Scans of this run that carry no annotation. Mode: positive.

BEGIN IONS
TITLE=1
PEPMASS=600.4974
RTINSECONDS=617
597.4545 100
341.1981 71
598.4569 70
345.2323 47
281.1750 43
539.4434 41
343.2102 39
253.1792 27
342.2063 23
499.3689 23
END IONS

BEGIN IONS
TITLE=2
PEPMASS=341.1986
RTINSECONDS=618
341.1992 100
339.1790 33
181.0581 9
161.0662 7
209.0585 6
81.0353 5
138.0776 5
END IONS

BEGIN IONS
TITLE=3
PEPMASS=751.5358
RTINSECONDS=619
751.5363 100
497.3044 19
495.2889 8
498.3072 4
496.2943 2
361.2660 2
313.2623 2
311.2489 1
749.5369 1
749.5073 1
END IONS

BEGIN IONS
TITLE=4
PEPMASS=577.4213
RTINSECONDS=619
577.4235 100
323.1849 14
575.4512 14
321.1697 10
574.4526 9
196.0756 8
575.3552 8
574.5131 6
325.1985 5
317.1978 5
END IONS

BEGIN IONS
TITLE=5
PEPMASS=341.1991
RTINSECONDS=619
341.1984 100
339.1824 50
209.0600 15
135.0533 10
123.0116 7
255.1028 7
137.0686 6
183.0412 6
339.1156 6
183.0977 6
END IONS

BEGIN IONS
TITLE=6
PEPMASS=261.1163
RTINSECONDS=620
261.1147 100
228.8771 5
END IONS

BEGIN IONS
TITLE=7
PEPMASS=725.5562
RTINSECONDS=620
725.5549 100
469.3096 31
470.3123 11
685.4391 6
723.5511 5
337.2608 3
722.5522 3
593.5067 3
317.1622 2
686.4427 2
END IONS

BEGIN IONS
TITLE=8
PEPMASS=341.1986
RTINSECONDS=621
341.1988 100
339.1823 40
209.0574 11
121.0730 6
183.0443 6
213.0922 6
265.0794 5
197.0600 5
297.3180 5
165.0276 4
END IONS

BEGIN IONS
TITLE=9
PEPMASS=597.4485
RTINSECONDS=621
597.4486 100
595.4330 81
341.1990 60
309.2061 22
343.2160 19
342.2004 12
535.4081 10
339.1815 10
339.2171 9
594.4573 7
END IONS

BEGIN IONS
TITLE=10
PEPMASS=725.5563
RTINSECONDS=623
725.5567 100
469.3082 35
685.4362 15
470.3076 9
723.5273 7
317.1624 6
686.4370 6
722.5510 5
669.5780 4
181.0635 4
END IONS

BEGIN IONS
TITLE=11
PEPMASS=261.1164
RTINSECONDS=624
261.1155 100
105.0429 5
136.0628 5
END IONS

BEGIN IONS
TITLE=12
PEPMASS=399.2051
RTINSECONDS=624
399.2079 100
267.1031 8
101.0396 8
339.1773 7
197.0582 6
397.2029 5
124.0606 4
195.0766 4
151.0130 4
END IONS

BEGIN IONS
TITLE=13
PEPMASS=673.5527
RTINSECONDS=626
673.5493 100
671.4943 41
417.3013 34
381.3432 19
671.5479 13
670.5374 10
418.3076 8
147.0906 8
161.1084 7
383.3667 6
END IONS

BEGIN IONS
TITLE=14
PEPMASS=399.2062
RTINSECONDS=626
399.2069 100
181.0628 8
209.0580 7
396.3885 5
74.0577 5
195.0773 5
265.0896 5
123.0137 5
101.0387 4
179.0857 4
END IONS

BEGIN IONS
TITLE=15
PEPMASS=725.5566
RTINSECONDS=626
725.5566 100
469.3096 28
685.4409 10
470.3133 6
686.4378 4
723.5475 3
665.5193 3
317.1630 2
551.3336 2
495.2620 2
END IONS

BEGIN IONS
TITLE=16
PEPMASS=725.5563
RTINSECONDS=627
725.5564 100
469.3098 35
470.3138 11
685.4380 5
686.4382 3
723.5504 3
593.5114 2
495.2709 2
317.1615 2
722.5402 2
END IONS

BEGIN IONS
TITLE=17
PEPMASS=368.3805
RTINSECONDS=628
368.3801 100
137.0318 6
209.0640 6
266.9831 5
303.2557 5
179.1241 4
179.0838 4
309.1218 3
279.1169 3
304.2607 3
END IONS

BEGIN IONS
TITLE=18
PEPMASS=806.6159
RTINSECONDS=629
806.6157 100
803.6169 1
804.6367 1
184.0530 1
165.0676 1
496.3173 1
END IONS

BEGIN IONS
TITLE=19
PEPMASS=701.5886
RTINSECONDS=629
639.4957 100
355.2155 91
699.5194 69
255.1960 48
97.0690 39
640.4999 38
698.4901 33
409.3766 32
311.2612 29
701.5878 25
END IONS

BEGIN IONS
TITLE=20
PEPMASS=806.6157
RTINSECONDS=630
806.6159 100
803.6143 1
496.3238 1
804.6183 1
END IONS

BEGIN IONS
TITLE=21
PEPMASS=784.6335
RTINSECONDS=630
276.2550 100
586.5561 28
277.2586 24
328.3102 21
604.5651 19
259.2274 17
587.5573 16
424.3729 15
766.6210 12
294.2670 12
END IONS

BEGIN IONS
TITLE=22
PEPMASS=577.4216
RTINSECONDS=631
577.4213 100
323.1861 12
339.1832 7
321.1707 5
325.2019 4
163.0508 4
575.4601 3
574.5216 2
147.0916 2
324.1910 2
END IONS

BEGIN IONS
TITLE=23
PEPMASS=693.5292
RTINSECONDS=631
693.5300 100
630.5442 10
438.2973 8
691.5317 6
374.2946 4
631.5580 4
691.4630 4
439.3056 3
690.5452 3
147.0889 3
END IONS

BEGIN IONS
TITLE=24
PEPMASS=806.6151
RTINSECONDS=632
806.6152 100
803.6071 3
804.6196 3
803.6582 2
184.0504 1
738.5716 1
165.0658 1
804.6848 1
739.5671 1
804.5577 1
END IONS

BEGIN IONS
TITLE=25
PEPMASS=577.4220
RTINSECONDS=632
323.1875 100
577.4242 42
324.1913 19
325.2031 11
575.4581 7
341.1986 7
574.4478 5
575.4208 5
574.5187 4
321.1735 3
END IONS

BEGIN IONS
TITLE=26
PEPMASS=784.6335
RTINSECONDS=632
276.2552 100
586.5555 46
328.3136 20
259.2288 20
277.2592 18
604.5737 16
587.5623 16
781.6027 15
766.6252 11
781.5675 11
END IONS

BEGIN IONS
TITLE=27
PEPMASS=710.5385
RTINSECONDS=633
710.5376 100
454.2903 54
319.1758 14
495.2641 11
455.2930 11
653.4746 10
707.5498 10
607.3903 9
708.5585 8
315.1869 7
END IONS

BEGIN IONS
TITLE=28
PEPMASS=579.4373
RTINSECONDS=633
323.1878 100
579.4350 50
324.1906 30
325.2008 15
577.4189 12
341.1989 5
326.2085 4
577.3307 3
342.2013 3
576.4126 3
END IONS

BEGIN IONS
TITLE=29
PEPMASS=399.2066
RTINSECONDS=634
399.2071 100
123.0135 8
397.2158 6
341.1979 6
138.0388 5
197.0594 4
93.0371 4
165.0652 4
183.0434 4
239.1103 4
END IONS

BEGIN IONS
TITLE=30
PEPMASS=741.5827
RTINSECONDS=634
741.5811 100
315.1811 41
184.0508 24
333.1913 21
739.5679 17
738.5762 9
316.1837 7
723.5720 6
165.0680 5
739.3832 3
END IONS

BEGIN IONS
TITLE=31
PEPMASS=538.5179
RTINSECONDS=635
264.2538 100
265.2567 21
282.2659 17
252.2530 9
536.6082 5
283.2686 3
253.2553 3
256.2471 3
266.2601 2
520.5051 2
END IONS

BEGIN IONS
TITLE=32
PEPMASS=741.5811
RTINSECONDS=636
741.5820 100
315.1823 39
184.0512 23
333.1937 21
739.5682 16
723.5756 9
316.1841 8
738.5764 4
724.5795 4
334.1984 4
END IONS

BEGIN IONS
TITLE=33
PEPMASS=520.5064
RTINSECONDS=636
264.2539 100
265.2600 21
282.2627 12
517.3773 12
123.0118 9
209.0606 9
517.3137 7
502.4951 6
268.2879 6
291.1049 6
END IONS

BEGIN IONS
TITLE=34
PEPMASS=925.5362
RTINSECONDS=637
646.2266 100
587.2132 82
647.2292 56
629.2234 53
543.2188 48
588.2130 44
648.2319 38
560.2240 38
555.1866 29
589.2158 28
END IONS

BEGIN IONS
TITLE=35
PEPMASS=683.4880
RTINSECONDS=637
683.4880 100
399.2447 82
680.5272 51
681.5312 24
424.2793 21
383.2477 19
400.2458 17
616.5297 13
623.4683 7
275.1109 5
END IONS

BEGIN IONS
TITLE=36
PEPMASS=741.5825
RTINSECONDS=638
741.5803 100
315.1824 43
333.1934 20
184.0512 13
316.1857 8
739.5820 7
723.5637 6
334.1970 5
331.1796 5
724.5775 5
END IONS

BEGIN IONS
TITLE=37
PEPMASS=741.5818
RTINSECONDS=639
741.5819 100
315.1816 36
333.1924 12
184.0513 12
739.5679 9
316.1865 6
724.5748 3
334.2031 3
723.5729 3
375.2408 2
END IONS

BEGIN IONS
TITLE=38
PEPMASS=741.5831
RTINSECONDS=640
741.5802 100
315.1819 40
333.1930 16
739.5652 10
316.1849 10
184.0518 9
331.1768 5
723.5654 4
739.6594 3
334.1950 3
END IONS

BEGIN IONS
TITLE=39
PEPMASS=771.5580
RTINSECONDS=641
771.5594 100
261.0945 88
669.4852 67
769.6296 42
670.4921 35
591.4371 27
184.0497 23
731.5018 22
183.0411 22
768.5826 14
END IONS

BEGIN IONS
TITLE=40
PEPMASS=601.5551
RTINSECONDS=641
601.5530 100
179.1210 34
349.2640 15
599.4671 11
599.5320 10
377.2976 9
331.2537 7
543.4794 4
180.1261 4
359.2829 4
END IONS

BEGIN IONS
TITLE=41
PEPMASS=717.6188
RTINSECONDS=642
416.3119 100
352.3110 98
353.3162 26
417.3144 26
108.0167 18
398.3007 10
715.5591 8
418.3094 6
714.5468 5
90.0030 4
END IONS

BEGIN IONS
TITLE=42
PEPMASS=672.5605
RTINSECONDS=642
352.3112 100
416.3116 42
353.3170 28
108.0160 19
417.3129 14
334.2984 8
669.5816 5
398.3005 4
669.5306 4
418.3123 4
END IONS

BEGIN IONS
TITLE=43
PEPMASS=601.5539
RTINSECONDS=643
601.5549 100
179.1204 23
349.2624 18
599.5358 16
599.4639 13
331.2548 10
377.2956 7
378.2979 4
347.2484 4
543.4702 4
END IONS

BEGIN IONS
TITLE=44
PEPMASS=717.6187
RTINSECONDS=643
352.3120 100
416.3120 95
417.3159 30
108.0175 26
353.3148 21
418.3123 8
715.5667 7
398.3030 7
334.2982 5
714.5467 4
END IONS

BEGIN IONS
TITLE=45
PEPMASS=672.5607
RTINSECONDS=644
352.3116 100
416.3133 34
353.3152 24
108.0177 17
417.3153 9
398.3009 6
334.2995 5
612.5320 4
90.0038 3
418.3127 3
END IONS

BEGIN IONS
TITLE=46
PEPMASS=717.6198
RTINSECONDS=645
352.3120 100
416.3126 91
108.0171 24
417.3168 22
353.3150 18
715.5646 14
398.2985 9
349.1869 6
307.1779 6
369.3448 6
END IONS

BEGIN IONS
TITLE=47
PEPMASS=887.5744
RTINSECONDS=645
591.2595 100
609.2704 49
592.2620 40
887.5732 26
610.2737 20
608.2614 14
531.2393 10
869.5655 8
870.5613 7
593.2687 7
END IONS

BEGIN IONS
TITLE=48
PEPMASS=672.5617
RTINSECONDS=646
352.3125 100
416.3136 36
353.3161 24
108.0164 18
669.5762 16
670.5742 12
334.2994 9
417.3218 8
604.5295 8
422.3032 6
END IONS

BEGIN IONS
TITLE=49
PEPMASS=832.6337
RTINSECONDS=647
832.6323 100
830.6284 12
829.6331 10
355.1819 8
831.1153 3
830.7139 3
829.5646 3
224.1865 3
828.6421 3
421.2491 3
END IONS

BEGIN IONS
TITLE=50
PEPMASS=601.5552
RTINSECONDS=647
601.5548 100
349.2660 25
348.2780 24
179.1218 15
331.2516 12
599.4673 9
599.5343 7
347.2520 6
350.2705 5
147.0914 3
END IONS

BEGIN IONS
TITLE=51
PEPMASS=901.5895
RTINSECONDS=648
591.2608 100
592.2626 39
901.5883 32
623.2850 31
869.5615 19
624.2875 13
625.2697 12
870.5644 11
563.2633 11
559.2305 9
END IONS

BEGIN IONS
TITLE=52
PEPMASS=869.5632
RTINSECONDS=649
869.5623 100
591.2609 52
592.2643 18
593.2712 10
594.2734 3
104.0745 2
132.0751 2
867.6741 2
531.2377 1
END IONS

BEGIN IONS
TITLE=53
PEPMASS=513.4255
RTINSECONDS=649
513.4252 100
283.2486 28
256.2471 21
95.0520 4
282.2643 4
181.0604 4
235.1134 4
284.2534 3
357.3825 3
228.2144 3
END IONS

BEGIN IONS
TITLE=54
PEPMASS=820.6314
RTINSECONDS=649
820.6312 100
818.6014 3
759.5316 1
818.6869 1
184.0511 1
817.5712 1
817.6638 1
760.5342 1
496.3228 1
753.5551 1
END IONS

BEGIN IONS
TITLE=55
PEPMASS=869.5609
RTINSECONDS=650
869.5622 100
591.2601 49
592.2615 16
593.2735 6
104.0772 2
594.2677 1
533.2546 1
867.7252 1
132.0748 1
END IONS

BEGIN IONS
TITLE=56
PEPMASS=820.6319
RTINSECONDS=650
820.6321 100
818.6041 4
817.6021 3
184.0506 2
759.5263 2
818.7059 1
146.9574 1
760.5594 1
763.5079 1
816.6045 1
END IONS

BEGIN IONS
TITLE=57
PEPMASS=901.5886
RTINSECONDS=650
591.2609 100
607.2539 50
625.2672 49
901.5867 35
592.2610 34
623.2877 33
898.5957 30
609.2419 30
608.2563 24
628.2456 24
END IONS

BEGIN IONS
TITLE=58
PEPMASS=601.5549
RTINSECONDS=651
601.5549 100
349.2630 19
348.2787 15
179.1218 14
331.2547 12
599.4858 11
599.5315 9
545.4848 9
598.4846 6
350.2683 5
END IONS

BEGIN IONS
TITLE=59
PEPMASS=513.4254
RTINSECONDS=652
513.4236 100
256.2491 14
283.2487 13
123.0120 5
511.2452 3
257.2492 3
267.1088 3
237.0931 3
356.3778 3
183.0388 3
END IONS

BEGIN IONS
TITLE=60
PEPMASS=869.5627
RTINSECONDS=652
869.5618 100
591.2597 57
592.2640 28
593.2738 20
594.2777 5
867.7172 4
533.2494 4
867.6805 3
104.0778 3
866.6841 2
END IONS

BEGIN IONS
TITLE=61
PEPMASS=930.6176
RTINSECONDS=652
885.5576 100
886.5604 65
607.2564 58
606.2457 32
608.2595 28
887.5608 19
503.2401 12
930.6107 8
928.6506 6
652.3153 6
END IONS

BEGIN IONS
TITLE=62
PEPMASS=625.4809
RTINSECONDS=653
309.2069 100
622.0282 40
310.2098 21
565.4566 17
369.2319 11
625.4783 8
623.0308 8
279.2153 7
566.4598 5
311.2149 5
END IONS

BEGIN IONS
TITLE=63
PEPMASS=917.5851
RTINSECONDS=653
551.2625 100
552.2677 64
917.5876 56
639.2825 52
640.2822 20
553.2712 17
641.2595 14
831.5740 12
830.5829 11
607.2549 9
END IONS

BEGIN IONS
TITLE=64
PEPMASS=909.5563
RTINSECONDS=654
909.5565 100
631.2535 98
632.2556 40
537.2269 24
613.2432 17
555.2330 17
587.2625 13
581.2142 13
614.2479 9
538.2255 9
END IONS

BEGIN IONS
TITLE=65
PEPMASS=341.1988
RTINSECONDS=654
341.1974 100
339.1809 23
181.0633 8
177.0709 6
249.0820 6
339.3325 6
163.0494 6
123.0143 5
204.0372 5
298.2596 4
END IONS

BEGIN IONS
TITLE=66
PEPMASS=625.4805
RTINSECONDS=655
309.2078 100
622.0295 34
310.2108 23
565.4567 21
623.0327 12
369.2303 11
279.2156 8
566.4603 8
625.4785 7
539.9987 6
END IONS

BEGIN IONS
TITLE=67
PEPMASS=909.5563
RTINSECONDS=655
631.2526 100
909.5550 92
632.2568 38
537.2253 27
555.2322 21
587.2624 20
613.2413 19
581.2142 11
614.2427 10
633.2546 8
END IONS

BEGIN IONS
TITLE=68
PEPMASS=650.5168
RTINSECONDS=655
650.5163 100
586.5158 37
394.2675 20
587.5185 17
330.2666 12
395.2707 5
588.5220 4
332.2830 4
135.0910 2
331.2729 2
END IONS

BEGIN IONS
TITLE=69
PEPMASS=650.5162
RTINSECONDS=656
650.5158 100
586.5157 40
394.2680 25
587.5190 15
330.2653 10
395.2720 7
588.5253 4
331.2701 3
332.2810 3
137.0551 2
END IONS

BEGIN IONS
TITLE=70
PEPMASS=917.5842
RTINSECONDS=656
917.5822 100
639.2817 76
885.5573 45
579.2599 39
886.5616 31
640.2846 30
607.2552 27
580.2650 18
552.2737 14
565.2458 13
END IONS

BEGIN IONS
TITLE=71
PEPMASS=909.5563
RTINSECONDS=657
631.2525 100
909.5562 81
632.2577 44
537.2242 22
555.2368 21
581.2139 16
613.2406 14
587.2618 10
556.2356 9
629.2345 8
END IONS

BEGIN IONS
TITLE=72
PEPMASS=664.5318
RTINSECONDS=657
664.5293 100
408.2852 34
600.5312 33
344.2808 14
601.5359 13
409.2841 13
662.5403 7
279.1063 6
661.4890 5
346.2951 4
END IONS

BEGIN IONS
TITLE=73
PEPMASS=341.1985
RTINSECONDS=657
341.1971 100
209.0600 20
339.1791 19
197.0568 12
183.0410 8
195.0790 7
95.0512 6
END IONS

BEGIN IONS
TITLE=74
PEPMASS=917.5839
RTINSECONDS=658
917.5838 100
639.2813 71
885.5568 48
579.2592 41
607.2543 31
886.5587 30
640.2845 29
580.2635 18
565.2423 14
552.2707 14
END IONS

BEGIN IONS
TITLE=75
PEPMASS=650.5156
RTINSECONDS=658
650.5166 100
586.5142 46
394.2690 28
587.5178 17
330.2664 12
395.2702 7
332.2844 6
647.5284 3
648.5175 3
647.4436 3
END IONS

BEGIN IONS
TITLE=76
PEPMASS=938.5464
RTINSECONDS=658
601.2289 100
602.2316 52
603.2303 26
629.2231 18
660.2438 16
555.1855 14
879.5306 11
661.2473 11
938.5441 10
628.2166 9
END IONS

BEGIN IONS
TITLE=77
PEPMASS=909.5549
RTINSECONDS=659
631.2529 100
909.5527 88
632.2536 36
629.2303 26
555.2371 25
537.2263 20
581.2135 17
613.2381 15
630.2324 15
556.2372 14
END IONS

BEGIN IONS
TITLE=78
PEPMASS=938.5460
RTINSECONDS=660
601.2284 100
602.2321 52
603.2302 26
660.2427 17
629.2242 16
555.1858 12
661.2471 11
879.5299 10
938.5435 9
628.2156 7
END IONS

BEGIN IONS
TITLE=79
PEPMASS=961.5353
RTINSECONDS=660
623.2112 100
682.2263 75
651.2057 62
624.2122 58
579.2211 56
683.2301 54
652.2101 32
625.2147 25
580.2213 25
684.2344 18
END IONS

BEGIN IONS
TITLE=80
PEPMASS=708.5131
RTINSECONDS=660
551.3265 100
607.3899 98
663.4545 88
495.2628 81
664.4581 46
608.3938 44
552.3303 36
496.2656 24
439.1960 14
609.3989 10
END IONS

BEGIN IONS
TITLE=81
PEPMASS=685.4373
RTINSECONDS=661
685.4370 100
END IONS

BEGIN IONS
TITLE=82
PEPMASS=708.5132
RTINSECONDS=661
551.3270 100
607.3911 96
495.2628 78
663.4542 74
608.3944 41
552.3303 37
664.4573 36
496.2668 25
439.1978 15
609.3967 9
END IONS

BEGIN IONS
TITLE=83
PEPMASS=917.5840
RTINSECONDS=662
917.5826 100
639.2804 80
885.5587 33
579.2610 32
640.2836 28
607.2515 22
580.2615 19
886.5629 19
552.2739 18
565.2435 12
END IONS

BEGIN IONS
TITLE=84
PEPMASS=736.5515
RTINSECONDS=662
736.5543 100
672.5544 26
480.3084 24
416.3065 15
673.5607 11
74.0599 9
481.3115 6
417.3090 5
630.5408 3
674.5637 3
END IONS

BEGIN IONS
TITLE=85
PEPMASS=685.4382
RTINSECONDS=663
685.4378 100
END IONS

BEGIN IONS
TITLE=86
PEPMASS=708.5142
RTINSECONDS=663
551.3276 100
607.3914 94
495.2634 88
663.4547 69
608.3949 39
552.3311 39
664.4589 31
496.2666 27
439.1974 16
665.4617 8
END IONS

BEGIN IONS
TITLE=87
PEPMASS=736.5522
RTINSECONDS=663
736.5547 100
480.3093 27
672.5559 27
416.3076 15
673.5576 12
481.3119 7
417.3110 5
74.0601 5
614.5521 4
630.5452 3
END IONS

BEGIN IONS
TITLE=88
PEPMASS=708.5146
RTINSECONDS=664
551.3270 100
607.3915 90
495.2639 85
663.4557 79
552.3315 41
608.3953 36
664.4568 34
496.2669 28
439.1972 15
665.4620 8
END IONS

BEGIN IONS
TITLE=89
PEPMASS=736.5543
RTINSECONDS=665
736.5564 100
480.3091 26
672.5580 22
416.3072 17
673.5601 14
481.3091 7
417.3107 7
74.0603 5
674.5679 4
630.5394 4
END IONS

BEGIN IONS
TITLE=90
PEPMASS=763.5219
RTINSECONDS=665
101.0396 100
760.6430 45
761.6505 30
102.0965 19
761.5914 10
196.0739 8
121.0744 6
707.5001 5
759.5841 5
389.1937 5
END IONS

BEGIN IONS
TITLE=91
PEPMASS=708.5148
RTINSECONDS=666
607.3907 100
551.3256 93
495.2620 76
663.4573 65
608.3950 41
664.4595 40
552.3294 30
496.2682 25
439.1976 13
639.4974 13
END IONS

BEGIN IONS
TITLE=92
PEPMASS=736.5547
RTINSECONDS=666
736.5565 100
480.3075 42
672.5563 28
416.3070 20
673.5598 19
481.3144 9
674.5635 7
74.0609 6
209.0626 6
733.5011 5
END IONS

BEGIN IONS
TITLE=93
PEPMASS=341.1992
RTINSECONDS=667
341.1983 100
339.1818 34
209.0613 11
197.0584 9
339.3366 8
83.0514 7
339.2998 7
110.9728 7
175.0881 6
339.1342 6
END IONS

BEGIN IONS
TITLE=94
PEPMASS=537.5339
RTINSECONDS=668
282.2666 100
299.2929 22
283.2701 22
281.2822 17
300.2945 4
264.2567 3
537.5349 3
END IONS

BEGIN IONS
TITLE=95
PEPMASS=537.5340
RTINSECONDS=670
282.2660 100
281.2816 21
299.2931 20
283.2697 18
300.3015 5
264.2564 4
537.5376 3
256.2488 2
284.2688 2
254.2318 2
END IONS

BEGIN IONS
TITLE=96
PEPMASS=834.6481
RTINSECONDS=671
834.6478 100
END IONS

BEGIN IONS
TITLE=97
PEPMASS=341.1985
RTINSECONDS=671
341.1978 100
339.1795 24
149.0720 11
209.0596 8
197.0581 6
251.1086 5
157.0752 5
296.3217 5
END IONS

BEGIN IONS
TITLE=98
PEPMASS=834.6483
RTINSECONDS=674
834.6483 100
831.6160 3
832.6472 1
830.6223 1
832.7211 1
224.1824 1
831.1212 1
563.4677 1
281.0911 1
197.0564 1
END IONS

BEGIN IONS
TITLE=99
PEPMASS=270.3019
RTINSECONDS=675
270.3016 100
186.2021 34
226.2368 17
254.2326 6
227.2404 4
184.1842 3
83.0499 3
187.2080 3
95.0517 2
188.1353 2
END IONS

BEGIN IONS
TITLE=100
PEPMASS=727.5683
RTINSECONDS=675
727.5663 100
319.1771 60
685.4376 58
686.4410 25
320.1797 13
687.4471 6
687.5018 4
725.5897 3
711.5567 3
347.2038 3
END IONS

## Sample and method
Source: Sarcophyton glaucum
Acquired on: maXis
Preparation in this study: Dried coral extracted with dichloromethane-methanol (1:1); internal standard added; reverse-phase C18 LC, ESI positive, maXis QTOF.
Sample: genotype: clade F; latitude and longitude as deposited: 7.54 N, 134.47 E; method: C18 reverse phase, ESI positive, maXis; material: soft coral tissue, dried; extract: dichloromethane-methanol (1:1)
Study: Sarcophyton coral samples from Palau
